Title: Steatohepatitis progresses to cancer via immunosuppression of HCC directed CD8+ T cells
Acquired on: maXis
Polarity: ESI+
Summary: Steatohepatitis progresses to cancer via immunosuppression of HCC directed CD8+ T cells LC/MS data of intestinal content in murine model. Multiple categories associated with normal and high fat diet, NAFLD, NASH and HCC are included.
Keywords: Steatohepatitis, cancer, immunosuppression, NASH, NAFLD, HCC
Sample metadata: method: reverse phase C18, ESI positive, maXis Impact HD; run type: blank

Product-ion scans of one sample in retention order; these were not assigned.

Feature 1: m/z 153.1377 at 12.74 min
112.0756/55
118.9680/50
126.0601/58
134.9342/39
153.1363/1000

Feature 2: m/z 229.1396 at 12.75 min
90.9726/65
107.9635/62
119.9658/49
120.9753/38
128.9651/35
137.0854/33
145.9503/49
148.0844/53
148.1209/64
149.0736/51
156.9717/36
157.0148/51
163.9666/104
182.9594/36
184.8852/155
185.0952/71
186.9820/109
189.1077/45
189.9810/42
190.1004/49
198.0474/53
204.9908/24
229.1399/1000

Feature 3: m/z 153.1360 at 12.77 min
94.9013/97
108.0443/77
134.0714/59
153.1372/1000

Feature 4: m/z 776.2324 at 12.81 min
167.0549/153
184.0688/147
223.0583/312
225.0405/564
266.9971/242
281.0482/228
285.0083/448
297.0808/214
299.0578/609
300.0609/187
355.0709/812
356.0662/364
357.0676/330
359.0232/273
360.0255/242
361.0178/153
371.1007/1000
372.1089/334
373.0955/181
374.1129/136
429.0901/255
430.0869/224
445.1196/364
446.1180/246
447.1200/118
503.1022/177
504.1032/157
519.1449/173

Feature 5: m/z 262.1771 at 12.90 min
96.0649/127
116.9695/70
123.9440/102
126.9658/111
128.9498/107
135.0042/86
136.0443/107
147.9494/111
164.9842/82
178.1138/82
189.0958/98
190.9788/131
194.0072/143
204.1107/115
205.0579/98
251.9100/86
256.8856/127
262.1749/1000

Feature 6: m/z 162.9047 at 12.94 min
110.0845/94
116.9702/61
117.9801/134
118.9629/46
119.9726/58
147.0417/103
162.9062/1000

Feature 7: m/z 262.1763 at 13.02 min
80.9469/163
82.9438/90
96.0414/69
118.9704/132
121.1414/184
147.0779/52
151.1127/73
161.0932/69
162.9059/87
167.0021/56
175.9974/215
179.1019/59
194.0072/52
203.0954/122
204.1556/76
217.0717/56
233.8423/62
238.8752/59
262.1767/1000

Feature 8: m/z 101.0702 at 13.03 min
100.0777/23
100.5095/115
101.0699/1000
101.2352/41

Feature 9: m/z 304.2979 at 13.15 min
86.9828/121
91.0562/260
92.0498/52
123.0494/108
135.0032/87
162.9037/160
194.0474/108
196.7774/87
212.2238/143
213.2432/147
216.9039/104
228.0059/56
239.9006/82
243.8955/91
244.1441/143
252.9144/95
253.8612/82
260.8822/100
267.0248/82
280.9012/104
290.1206/91
300.8981/48
304.3004/1000

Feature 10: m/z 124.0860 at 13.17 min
83.0589/19
124.0858/1000

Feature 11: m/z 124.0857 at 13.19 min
109.0704/14
124.0853/1000

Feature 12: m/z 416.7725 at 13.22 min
80.9480/1000
80.9801/135
82.9457/69
93.0709/106
135.0004/78
168.0340/94
190.8989/139
191.9001/65
200.1051/73
247.0546/163
253.1117/106
254.1092/94
272.9805/127
298.8514/73
310.8373/78
333.8299/45
346.0233/45
352.1672/53
371.2401/78
373.7706/102
378.3004/82
392.0155/86
395.2537/180
414.2034/65
415.2290/147

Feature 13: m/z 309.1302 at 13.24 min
80.9482/210
82.9429/170
98.9849/94
107.9614/54
132.9918/89
140.9109/125
163.0342/103
179.0642/125
184.8797/62
209.0942/147
242.9246/112
242.9801/58
309.1330/1000

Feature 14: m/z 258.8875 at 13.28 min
90.9773/1000
107.0856/160
130.0859/151
217.0918/121
218.1241/146
219.1433/117
229.8733/53
230.1185/97
231.8661/68
234.9017/87
235.8931/117
238.8817/121
243.1559/136
244.8867/87
257.0779/107
257.1379/248

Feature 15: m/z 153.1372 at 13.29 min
112.0773/108
115.1059/88
120.9382/81
124.0861/91
153.1359/1000

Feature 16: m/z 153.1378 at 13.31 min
110.0702/84
111.0903/56
112.0915/50
124.0892/84
153.1365/1000

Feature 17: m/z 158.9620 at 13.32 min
90.9757/1000
117.9580/44
158.9639/67

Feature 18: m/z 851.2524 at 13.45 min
149.0422/258
167.0522/152
223.0578/303
225.0416/336
226.0375/100
266.9971/272
281.0472/193
285.0058/96
286.0063/129
287.0067/166
298.0826/115
299.0597/875
300.0610/146
341.0174/260
355.0661/1000
356.0644/619
357.0589/193
359.0289/334
360.0260/104
371.0995/514
372.0957/158
373.0909/234
429.0880/141
430.1003/150
445.1194/410
446.1205/240
519.1268/146
851.2502/162

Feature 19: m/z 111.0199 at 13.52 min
88.0057/1000
100.0132/692
101.0091/846
106.0145/897

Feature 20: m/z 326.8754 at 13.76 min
90.9757/942
111.1143/78
142.9628/65
158.9612/1000
159.9807/85
176.9706/85
210.8837/92
232.1056/68
238.8807/119
243.8899/157
250.9888/113
255.1219/55
261.0173/78
261.8912/345
262.8982/68
263.8886/92
267.0417/75
271.1195/75
279.9099/99
282.8030/89
283.1752/82
284.9110/154
284.9686/61
285.1994/85
288.9098/68
311.2940/58
325.1530/126
325.3307/55

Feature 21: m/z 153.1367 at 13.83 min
115.8987/67
125.1055/37
153.1364/1000

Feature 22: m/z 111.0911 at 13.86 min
78.9969/107
88.0032/517
89.0030/205
100.0129/213
111.0887/1000

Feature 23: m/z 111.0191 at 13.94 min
88.0056/234
97.0095/1000
100.0103/131
106.0141/290

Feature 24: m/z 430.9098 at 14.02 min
90.9761/144
158.9609/115
162.0496/48
164.1106/119
191.9737/107
217.1152/78
226.9489/1000
272.8638/48
273.1111/85
289.2123/89
295.1917/126
329.1712/104
348.9818/63
361.1520/89
362.9255/59
383.4024/100
428.1983/104
428.2926/219
429.0225/81
429.1224/144
429.2854/130
429.3150/304
429.3607/81

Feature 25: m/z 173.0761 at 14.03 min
118.9714/73
130.0623/103
133.9285/54
139.9861/64
173.0779/1000

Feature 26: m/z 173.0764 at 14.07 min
116.9682/82
173.0790/1000

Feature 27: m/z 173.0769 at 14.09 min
122.9983/88
130.0553/101
133.9271/182
173.0755/1000

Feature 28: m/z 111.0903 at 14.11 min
87.9996/58
97.0079/611
99.9943/99
100.0112/161
111.0899/1000

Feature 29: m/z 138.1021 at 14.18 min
80.9486/96
81.9970/96
122.0626/100
125.9554/66
138.1004/1000

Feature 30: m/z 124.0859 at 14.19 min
95.0610/7
124.0856/1000

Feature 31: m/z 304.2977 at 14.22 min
80.9470/210
91.0543/325
128.9520/170
162.0418/90
175.0415/150
178.9717/120
212.2345/330
218.9164/130
262.9644/195
302.2821/110
302.3086/80
304.2958/1000

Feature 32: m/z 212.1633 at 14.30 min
82.9456/242
83.0837/159
91.0499/140
129.0455/89
130.0680/325
130.0846/522
151.0665/146
152.0027/159
170.1938/191
192.9645/108
212.1612/1000

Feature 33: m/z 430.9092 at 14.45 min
90.9757/420
147.0493/72
158.9632/214
160.0288/70
162.9961/96
184.8866/78
206.8857/87
225.0181/64
226.9512/1000
227.9295/67
227.9536/81
228.9538/58
242.8383/55
245.0559/61
257.9489/64
266.8872/58
293.8633/58
293.9555/72
296.9959/104
315.0685/64
362.9243/214
367.2391/61
378.7854/81
383.2719/84
391.1740/78
394.8264/93
429.2659/110
429.3080/148

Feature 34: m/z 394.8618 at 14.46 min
90.9611/178
90.9756/1000
120.9876/126
126.9746/98
134.9985/103
158.9635/519
167.0454/103
182.9131/117
184.9520/79
189.0429/56
190.8963/117
192.9422/93
216.9179/103
226.9493/995
231.0491/117
246.8865/103
260.9459/215
308.9017/89
309.1611/112
324.0565/126
325.1696/107
328.0374/122
346.8715/117
350.2605/70
379.3185/98
393.2006/84

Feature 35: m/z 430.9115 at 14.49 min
90.9779/333
135.0042/115
140.9581/54
158.9611/312
162.9983/77
188.9569/59
190.9618/61
201.0481/38
208.8897/33
213.1200/113
216.9170/28
226.9485/1000
254.0956/64
262.0279/59
281.9564/84
292.1973/56
294.9342/138
319.9142/49
342.7700/56
362.9251/118
363.9183/56
371.1687/74
377.2194/51
393.0000/64
427.9857/77
428.2769/38
429.2410/100
429.3198/189

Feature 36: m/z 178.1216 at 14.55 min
80.0541/118
91.0538/74
109.0749/92
119.0468/386
132.0540/62
153.9367/66
154.9250/85
155.9324/74
162.0994/74
178.1203/1000

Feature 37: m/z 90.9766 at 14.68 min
79.0018/72
84.0482/70
88.0046/1000
89.0021/111

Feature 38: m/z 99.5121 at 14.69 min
74.9360/132
83.9956/79
88.0050/1000
89.0013/103
92.9481/110
93.0000/48
96.0089/22
97.0098/718
97.1003/68
98.0064/233

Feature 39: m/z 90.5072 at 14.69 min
77.9978/31
78.9590/32
79.0003/107
83.9982/40
87.0044/162
88.0049/1000
89.0021/70

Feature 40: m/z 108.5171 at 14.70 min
77.0008/75
77.9983/177
78.9991/150
81.9372/64
82.0038/119
82.0490/33
82.9973/71
86.0072/137
87.0049/772
88.0037/51
89.0049/46
93.9984/60
96.0085/916
97.0133/133
97.9548/77
98.0139/1000
98.8702/27
99.0134/75
104.9983/53
106.0130/135

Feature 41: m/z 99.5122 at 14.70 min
77.9997/55
78.9761/40
78.9990/138
79.9983/28
87.0058/327
88.0040/623
89.0017/116
90.9490/28
92.9480/81
93.0031/28
93.9522/31
96.0099/91
97.0102/1000
97.0512/26
98.0071/291

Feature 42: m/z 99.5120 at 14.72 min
78.0005/134
78.9988/59
83.9974/24
87.0036/519
88.0038/583
89.0019/168
90.0082/29
90.9475/54
92.9464/43
96.0082/350
97.0093/1000
98.0069/207

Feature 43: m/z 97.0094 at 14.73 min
76.0006/113
77.0011/101
86.0077/381
87.0045/1000
89.0008/156
95.0159/136

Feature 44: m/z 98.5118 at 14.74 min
77.9993/182
79.0167/41
82.9957/33
86.0041/82
87.0043/1000
88.0038/316
88.9990/36
90.9477/91
95.0116/75
96.0093/554
96.9822/45
97.0096/413

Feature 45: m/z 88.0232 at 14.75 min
77.0006/114
78.0002/1000
81.9991/173
82.9469/243
86.0084/919

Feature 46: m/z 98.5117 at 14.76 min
77.9988/494
79.9974/53
80.8951/50
81.9977/44
82.9979/84
84.0012/87
86.0090/217
87.0046/1000
87.0685/51
88.0026/304
88.9951/51
90.9462/141
93.0021/44
95.0105/193
96.0093/766
97.0096/429

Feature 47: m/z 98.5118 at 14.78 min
77.0020/22
77.9827/22
77.9991/144
83.9960/24
86.0070/22
87.0042/1000
88.0038/181
89.0009/35
90.0100/45
90.9475/38
91.9903/24
95.0103/118
96.0090/698
97.0100/208

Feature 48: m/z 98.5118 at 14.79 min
77.9998/115
78.9995/25
79.0161/23
83.9946/24
86.0063/43
87.0044/1000
88.0050/107
88.9566/21
90.9469/47
95.0116/76
96.0092/666
97.0101/204

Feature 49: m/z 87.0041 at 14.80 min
75.0127/576
77.9997/636
84.0143/1000
87.0054/409

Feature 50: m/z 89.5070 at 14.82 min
77.9991/147
82.9977/23
86.0070/82
87.0042/1000
88.0054/22

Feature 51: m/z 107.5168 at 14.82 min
77.0024/418
81.9995/164
84.0137/194
86.0042/920
87.0046/184
93.0193/1000
95.0121/677
96.0084/149
